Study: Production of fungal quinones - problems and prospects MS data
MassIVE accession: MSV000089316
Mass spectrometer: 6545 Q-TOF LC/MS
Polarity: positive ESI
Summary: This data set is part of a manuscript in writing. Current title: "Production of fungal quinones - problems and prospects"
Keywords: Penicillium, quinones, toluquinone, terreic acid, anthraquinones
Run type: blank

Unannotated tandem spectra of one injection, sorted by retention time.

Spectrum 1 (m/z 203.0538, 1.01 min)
<peaks>
54.9456 (15.0)
67.0168 (83.5)
67.0558 (4.2)
70.0639 (25.1)
70.9929 (11.9)
82.9980 (10.8)
92.9657 (100.0)
93.0189 (3.8)
127.0373 (38.8)
136.9862 (19.4)
155.0181 (57.2)
</peaks>

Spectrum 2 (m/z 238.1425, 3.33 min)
<peaks>
209.8717 (7.5)
210.8793 (11.2)
238.1424 (100.0)
</peaks>

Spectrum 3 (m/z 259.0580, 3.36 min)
<peaks>
111.0421 (14.5)
136.9215 (7.9)
199.9305 (4.5)
217.9335 (0.7)
259.0580 (100.0)
</peaks>

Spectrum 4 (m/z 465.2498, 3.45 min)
<peaks>
130.1588 (18.6)
241.1064 (21.8)
287.1455 (7.0)
396.0640 (0.9)
465.2502 (100.0)
</peaks>

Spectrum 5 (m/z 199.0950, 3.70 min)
<peaks>
117.0695 (100.0)
127.1108 (25.6)
139.0802 (6.3)
163.0766 (73.5)
166.9610 (40.6)
180.9710 (47.4)
199.0943 (33.0)
</peaks>

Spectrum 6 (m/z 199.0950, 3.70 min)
<peaks>
65.0392 (20.8)
79.0538 (100.0)
116.9759 (52.4)
122.9681 (18.6)
138.9634 (39.7)
145.9436 (12.7)
151.0123 (14.6)
152.9517 (19.2)
180.9198 (98.4)
</peaks>

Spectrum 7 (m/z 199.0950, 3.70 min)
<peaks>
43.0529 (20.4)
44.9904 (8.1)
59.0492 (29.4)
60.9849 (9.8)
63.0012 (8.9)
120.9529 (100.0)
121.1506 (3.6)
121.9513 (18.9)
</peaks>

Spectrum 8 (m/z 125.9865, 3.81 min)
<peaks>
84.9589 (100.0)
</peaks>

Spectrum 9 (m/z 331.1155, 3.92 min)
<peaks>
183.1006 (9.7)
313.1032 (37.9)
331.1140 (100.0)
</peaks>

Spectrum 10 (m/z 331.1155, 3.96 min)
<peaks>
43.0181 (12.9)
153.9442 (7.9)
183.0505 (5.2)
183.0988 (71.7)
189.0134 (24.1)
231.1379 (13.3)
281.0427 (9.3)
296.2552 (4.1)
313.1057 (59.8)
331.1143 (100.0)
</peaks>

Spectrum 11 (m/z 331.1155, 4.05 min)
<peaks>
85.0385 (79.2)
93.0688 (100.0)
171.8505 (25.8)
232.8274 (77.1)
</peaks>

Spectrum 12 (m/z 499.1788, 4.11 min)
<peaks>
111.0427 (5.4)
187.2168 (2.5)
353.1203 (33.8)
353.2430 (2.4)
354.1203 (6.7)
356.2830 (1.3)
371.1128 (7.6)
455.6897 (1.7)
495.4681 (12.0)
499.1791 (100.0)
</peaks>

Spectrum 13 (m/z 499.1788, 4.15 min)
<peaks>
169.0469 (16.1)
263.1385 (4.3)
296.1490 (9.1)
353.1194 (53.7)
371.1291 (6.8)
433.7105 (3.4)
472.7186 (15.2)
494.1925 (8.5)
499.1782 (100.0)
</peaks>

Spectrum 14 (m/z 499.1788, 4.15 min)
<peaks>
73.0275 (100.0)
98.9747 (50.7)
98.9882 (9.5)
111.0425 (37.5)
133.1031 (6.7)
185.0806 (7.3)
281.0021 (26.1)
</peaks>

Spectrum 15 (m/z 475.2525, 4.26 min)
<peaks>
82.0379 (13.1)
122.0576 (8.6)
130.1570 (20.2)
186.2203 (3.0)
233.0661 (9.1)
245.9323 (3.3)
273.1325 (10.8)
277.8592 (6.4)
279.2198 (6.5)
281.1761 (10.8)
287.1473 (5.2)
466.2474 (1.3)
475.2505 (100.0)
</peaks>

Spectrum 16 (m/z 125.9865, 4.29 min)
<peaks>
40.9689 (100.0)
</peaks>

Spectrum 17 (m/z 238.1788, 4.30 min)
<peaks>
197.9058 (4.9)
209.8720 (27.4)
238.1785 (100.0)
</peaks>

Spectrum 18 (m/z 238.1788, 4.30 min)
<peaks>
77.0409 (31.5)
105.0335 (100.0)
122.0577 (46.2)
123.0111 (78.8)
123.0678 (4.1)
136.0575 (27.3)
136.0702 (4.7)
151.9226 (15.0)
161.0263 (12.6)
209.8717 (32.6)
</peaks>

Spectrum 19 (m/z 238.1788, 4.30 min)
<peaks>
55.0535 (100.0)
56.9334 (49.7)
84.9266 (71.2)
132.9033 (56.6)
</peaks>

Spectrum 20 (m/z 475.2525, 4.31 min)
<peaks>
43.0537 (23.7)
137.0552 (100.0)
137.0684 (20.0)
186.2204 (26.8)
235.0955 (19.7)
261.1188 (57.4)
472.8691 (37.9)
475.2508 (94.5)
</peaks>

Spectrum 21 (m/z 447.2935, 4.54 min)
<peaks>
89.0588 (0.7)
187.0513 (2.3)
389.2513 (1.1)
408.9620 (1.8)
410.8441 (1.0)
411.8463 (0.7)
412.2398 (2.9)
428.8444 (3.3)
432.6674 (0.6)
447.2926 (100.0)
</peaks>

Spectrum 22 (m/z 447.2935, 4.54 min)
<peaks>
60.0440 (5.6)
71.0480 (9.1)
127.1234 (4.0)
172.0321 (14.3)
186.2208 (20.5)
386.7668 (3.8)
389.2505 (3.1)
444.8362 (3.9)
447.2915 (100.0)
</peaks>

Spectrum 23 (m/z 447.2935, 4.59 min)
<peaks>
124.9689 (10.8)
125.0115 (1.1)
137.0954 (2.7)
173.0489 (12.7)
331.2077 (3.5)
331.2643 (0.6)
342.7676 (7.9)
374.8165 (6.9)
374.8633 (0.6)
419.2301 (1.6)
429.2475 (2.3)
429.4567 (1.1)
444.9533 (1.6)
447.2921 (100.0)
</peaks>

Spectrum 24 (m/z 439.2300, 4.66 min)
<peaks>
79.0537 (32.5)
79.0629 (7.4)
88.9539 (11.5)
135.0676 (6.0)
138.0893 (72.9)
156.9953 (9.4)
164.9799 (28.2)
315.8423 (15.8)
347.8209 (9.4)
357.2046 (6.1)
385.7681 (20.0)
439.2282 (100.0)
</peaks>

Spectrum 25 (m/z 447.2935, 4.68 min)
<peaks>
120.0902 (3.1)
151.0044 (10.2)
186.2211 (12.5)
273.1724 (4.7)
444.7343 (2.8)
444.7880 (5.9)
447.2932 (100.0)
</peaks>

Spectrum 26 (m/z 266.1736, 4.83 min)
<peaks>
56.9664 (1.4)
57.0693 (4.3)
74.0411 (30.4)
75.0254 (12.3)
97.0992 (2.6)
105.0333 (16.0)
206.0722 (4.1)
247.8216 (4.3)
248.1818 (20.2)
266.1746 (100.0)
</peaks>

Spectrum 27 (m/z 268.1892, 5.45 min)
<peaks>
97.0618 (36.2)
180.8686 (54.5)
194.1555 (48.9)
250.1759 (100.0)
250.9549 (19.3)
268.1860 (69.9)
</peaks>

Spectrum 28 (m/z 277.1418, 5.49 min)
<peaks>
129.9988 (11.0)
131.0847 (54.2)
151.9221 (100.0)
165.0464 (22.4)
199.9291 (77.2)
202.1197 (80.5)
217.9283 (45.9)
258.8951 (57.0)
277.1398 (82.2)
</peaks>

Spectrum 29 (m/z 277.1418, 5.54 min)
<peaks>
69.0687 (9.3)
177.1271 (14.5)
195.9127 (44.5)
195.9803 (2.7)
219.9074 (3.6)
236.0077 (16.6)
241.1979 (19.4)
259.1122 (16.4)
259.1704 (9.7)
277.1414 (100.0)
</peaks>

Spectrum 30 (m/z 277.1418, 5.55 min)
<peaks>
55.9338 (84.7)
84.9586 (100.0)
91.0554 (32.8)
95.0844 (52.8)
107.0844 (40.4)
107.1049 (3.6)
121.0286 (19.0)
133.9115 (11.8)
181.9211 (23.1)
</peaks>
